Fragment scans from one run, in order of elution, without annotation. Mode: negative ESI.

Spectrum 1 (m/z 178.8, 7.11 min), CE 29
BEGIN PEAKS
[88.8 7]
[118.9 11]
[134.7 100]
[142.8 15]
[148.8 5]
[161.0 31]
END PEAKS

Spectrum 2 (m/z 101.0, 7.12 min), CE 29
BEGIN PEAKS
[82.0 1]
[82.9 1]
[100.9 100]
END PEAKS

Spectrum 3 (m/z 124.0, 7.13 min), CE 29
BEGIN PEAKS
[61.7 100]
[79.6 84]
[91.7 4]
[96.6 6]
[103.9 5]
[105.0 14]
[123.9 45]
END PEAKS

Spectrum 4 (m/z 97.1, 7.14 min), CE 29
BEGIN PEAKS
[52.8 3]
[96.7 100]
END PEAKS

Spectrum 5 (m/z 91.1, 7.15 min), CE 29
BEGIN PEAKS
[89.9 9]
[90.9 100]
END PEAKS

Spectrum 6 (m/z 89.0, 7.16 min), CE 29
BEGIN PEAKS
[87.9 15]
[88.8 100]
END PEAKS

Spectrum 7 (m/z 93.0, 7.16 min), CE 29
BEGIN PEAKS
[92.0 9]
[92.9 100]
END PEAKS

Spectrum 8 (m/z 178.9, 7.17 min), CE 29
BEGIN PEAKS
[88.7 8]
[116.8 4]
[118.9 12]
[130.9 4]
[134.8 100]
[142.8 21]
[161.0 31]
[179.2 5]
END PEAKS

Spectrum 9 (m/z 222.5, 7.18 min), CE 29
BEGIN PEAKS
[135.2 4]
[178.1 31]
[178.8 100]
[195.0 5]
[200.0 35]
[204.3 10]
[205.1 15]
[208.6 24]
END PEAKS

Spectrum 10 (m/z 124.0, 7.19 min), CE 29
BEGIN PEAKS
[61.7 100]
[79.1 19]
[79.7 60]
[91.8 4]
[103.9 8]
[104.9 13]
[105.9 4]
[123.9 50]
END PEAKS

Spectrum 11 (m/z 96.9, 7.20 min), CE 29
BEGIN PEAKS
[52.8 3]
[96.6 100]
END PEAKS

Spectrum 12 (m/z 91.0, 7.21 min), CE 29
BEGIN PEAKS
[59.0 1]
[90.7 100]
END PEAKS

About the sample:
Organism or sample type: Nicotiana tabacum
This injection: strain: White Burley; material: leaf; method: LC-MS negative ion mode, Thermo LTQ
Title: M-CMV infected Nicotiana tabacum
Accession: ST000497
